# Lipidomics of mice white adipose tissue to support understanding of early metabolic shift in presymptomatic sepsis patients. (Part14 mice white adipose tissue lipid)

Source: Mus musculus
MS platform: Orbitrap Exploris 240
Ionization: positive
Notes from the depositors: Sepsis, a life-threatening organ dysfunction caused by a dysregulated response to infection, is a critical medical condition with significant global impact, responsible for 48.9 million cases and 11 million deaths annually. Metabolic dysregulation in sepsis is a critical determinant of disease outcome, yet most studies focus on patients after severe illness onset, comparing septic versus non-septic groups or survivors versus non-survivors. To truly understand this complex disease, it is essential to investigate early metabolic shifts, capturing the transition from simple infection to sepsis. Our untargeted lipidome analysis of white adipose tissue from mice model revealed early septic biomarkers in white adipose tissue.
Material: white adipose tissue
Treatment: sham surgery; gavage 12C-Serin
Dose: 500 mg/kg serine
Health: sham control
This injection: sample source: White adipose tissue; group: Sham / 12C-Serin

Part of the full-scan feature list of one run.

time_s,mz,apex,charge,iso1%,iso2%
860,1194.253,9.4e5,-,-,-
860,721.595,8.3e5,-,-,-
861,1186.358,6.3e6,1,103,-
861,1011.325,3.3e6,1,70,55
861,950.285,2.4e6,-,-,-
861,951.287,2.4e6,1,93,56
861,1338.382,1.6e6,1,82,50
861,770.258,8.0e5,-,-,-
862,1280.304,4.4e6,1,117,-
862,1010.324,3.1e6,-,-,-
862,1158.289,1.5e6,1,86,91
862,968.224,5.9e5,-,-,-
862,1147.332,4.6e6,-,-,-
862,1146.330,3.7e6,-,-,-
862,1224.344,3.4e6,-,-,-
862,1355.362,2.0e6,-,-,-
862,1043.336,1.5e6,1,55,-
862,1368.272,1.2e6,-,-,-
862,980.332,6.1e5,-,-,-
863,1100.303,1.2e6,1,110,-
863,1374.367,1.0e6,-,-,-
863,1252.230,7.4e5,-,-,-
863,630.194,6.1e5,-,-,-
864,772.274,3.5e6,1,78,67
864,1476.243,2.8e6,1,140,-
864,694.598,1.6e6,1,53,-
864,1371.272,1.2e6,-,-,-
864,1354.254,1.1e6,-,-,-
864,1448.379,7.9e5,1,58,-
864,699.553,6.6e5,-,-,-
864,1376.325,6.5e5,-,-,-
864,1250.228,6.1e5,-,-,-
864,648.629,6.3e6,1,38,13
864,670.611,3.3e6,1,44,12
864,721.719,1.4e6,1,49,-
864,630.619,1.4e6,1,48,-
864,1349.156,5.5e5,-,-,-
865,892.244,7.8e6,1,86,75
865,1233.274,2.3e6,1,79,69
865,1177.210,2.2e6,1,104,68
865,1232.273,1.8e6,-,-,-
865,1306.399,1.6e6,1,106,-
865,1281.375,9.1e5,-,-,-
865,1283.373,9.0e5,-,-,-
865,1099.217,6.9e5,-,-,-
865,1285.274,6.7e5,-,-,-
865,948.307,6.4e5,1,82,-
866,622.614,1.9e6,1,48,-
866,990.408,1.4e6,1,97,60
866,966.317,1.4e6,1,87,73
866,720.614,1.2e6,-,-,-
866,1262.355,6.1e6,1,103,-
866,1250.329,1.2e6,-,-,-
866,1249.334,9.4e5,-,-,-
866,1274.256,8.2e5,-,-,-
866,638.656,5.4e5,-,-,-
867,906.259,7.0e6,1,89,81
867,1356.328,2.0e6,-,-,-
867,1257.437,1.6e6,1,84,-
867,554.176,8.0e5,-,-,-
867,1461.216,5.3e5,-,-,-
868,1372.160,5.4e6,1,58,-
868,1409.409,3.0e6,-,-,-
868,1370.665,2.9e6,2,260,-
868,299.062,2.5e6,1,28,-
868,1333.346,2.0e6,-,-,-
868,285.010,1.6e6,-,-,-
868,776.232,1.4e6,-,-,-
868,342.470,1.3e6,-,-,-
868,342.720,1.3e6,-,-,-
868,342.103,1.2e6,-,-,-
868,1112.342,1.1e6,1,98,-
868,438.379,8.5e5,-,-,-
868,1389.308,7.0e6,1,132,-
868,1369.212,6.6e6,1,124,89
868,1368.164,6.1e6,-,-,-
868,1371.601,6.1e6,1,75,36
868,1334.344,4.0e6,1,107,79
868,359.029,3.3e6,-,-,-
868,1369.103,3.3e6,2,232,-
868,355.070,3.1e6,1,31,22
868,268.978,2.2e6,-,-,-
868,1353.358,2.0e6,1,126,-
868,1372.098,1.8e6,2,257,-
868,1395.399,1.7e6,-,-,-
868,360.029,1.4e6,-,-,-
868,1128.387,1.3e6,1,89,-
868,225.043,1.2e6,-,-,-
868,342.353,1.2e6,-,-,-
868,1369.787,1.2e6,-,-,-
868,1439.460,1.1e6,1,121,-
868,429.089,1.1e6,-,-,-
868,342.852,9.6e5,2,56,-
868,1420.382,8.6e5,1,87,-
868,342.339,8.4e5,-,-,-
868,308.026,8.3e5,-,-,-
868,1382.391,7.9e5,1,100,92
868,342.589,7.8e5,-,-,-
868,629.196,7.8e5,-,-,-
868,223.064,7.6e5,-,-,-
